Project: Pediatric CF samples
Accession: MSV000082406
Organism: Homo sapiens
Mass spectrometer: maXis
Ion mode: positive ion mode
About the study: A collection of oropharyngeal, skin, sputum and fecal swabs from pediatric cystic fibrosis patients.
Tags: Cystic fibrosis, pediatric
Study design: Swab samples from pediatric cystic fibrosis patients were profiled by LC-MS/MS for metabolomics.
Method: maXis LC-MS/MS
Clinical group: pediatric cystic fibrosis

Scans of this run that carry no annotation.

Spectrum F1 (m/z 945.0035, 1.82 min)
strong (>30%): 944.9946 337.0977
medium (5-30%): 730.7190 769.7289 365.1330 783.8804

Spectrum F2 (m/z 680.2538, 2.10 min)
strong (>30%): 365.1368 337.1035
medium (5-30%): 366.1412 338.1010
weak (<5%): 365.2235 149.0627

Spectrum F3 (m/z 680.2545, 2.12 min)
strong (>30%): 365.1346 337.1024
medium (5-30%): 338.1039 366.1389 367.1456
weak (<5%): 243.1022 420.7910

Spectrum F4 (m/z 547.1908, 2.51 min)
strong (>30%): 337.1023
medium (5-30%): 338.1093 233.0786 453.9803 249.9445 235.0005
weak (<5%): 430.7884 324.9740 516.1896 228.9416 215.0207 447.0542 309.0768 207.0211 487.8881 266.7907 462.7904 409.0300

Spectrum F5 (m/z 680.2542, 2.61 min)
strong (>30%): 365.1346 337.1034
medium (5-30%): 366.1383 338.1078
weak (<5%): 367.1594 243.0981

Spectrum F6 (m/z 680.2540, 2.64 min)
strong (>30%): 365.1348 337.1036
medium (5-30%): 366.1385 338.1051
weak (<5%): 367.1436

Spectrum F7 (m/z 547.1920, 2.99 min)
strong (>30%): 337.1038
medium (5-30%): 233.0773 338.1076 365.1340
weak (<5%): 283.0855 249.1113 105.0347 339.1087 280.1099 161.0534 271.0660 234.0749 329.0570 342.0963 181.0491 237.1069 529.1046 270.0974 257.1118 291.0076 286.1192 314.0334

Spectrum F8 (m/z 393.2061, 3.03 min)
strong (>30%): 393.2099
medium (5-30%): 167.0673 195.1032 163.0715 151.0351 155.0722 216.0231 195.0775 330.9917 241.0008 168.0719 271.0753 185.0951 127.0731 138.0299 197.0859 213.1146 391.2110 233.0871 295.1384 301.0557 173.0087 107.0523 191.0009 133.0334 329.0826 227.2021 148.0514 209.0635 310.1142 173.0288 149.0251 251.1246 327.0270 271.0451 243.9255

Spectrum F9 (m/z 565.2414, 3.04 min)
strong (>30%): 251.1245
medium (5-30%): 337.1006 252.1286 365.1342 249.1136
weak (<5%): 253.1370

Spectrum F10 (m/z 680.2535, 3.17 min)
strong (>30%): 365.1353 337.1046
medium (5-30%): 366.1388 338.1076
weak (<5%): 367.1382

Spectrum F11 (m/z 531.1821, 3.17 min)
strong (>30%): 531.1785
medium (5-30%): 528.1802 315.1203 283.0965 239.1093 193.0869 212.0798 149.0568 243.0528 335.1326 386.0960 107.0501 214.0948 211.0722 529.1749 452.1346 239.0543 318.9833 337.0992 177.0045 474.1516 392.0888 320.0537 366.2948 309.0488 475.3089 302.0974 364.9695
weak (<5%): 300.1055 137.0221 198.1506 353.9095 245.0306 158.9935 217.0406 151.1190

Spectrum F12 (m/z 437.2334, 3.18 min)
strong (>30%): 437.2335
medium (5-30%): 267.1150 181.0507 277.1061 163.0385 188.0682 333.0237 134.0588 207.1371 381.9264 281.0918 233.0791 287.0915 123.1165 237.1117 435.2481 234.0676 263.1231 194.9125 262.0778 214.9510 187.1298 319.0505 332.9246 229.0705 367.0435 269.1402 98.9763 270.0802
weak (<5%): 225.0447 217.0499 317.0792 187.0613 435.2222 203.1022 233.0324
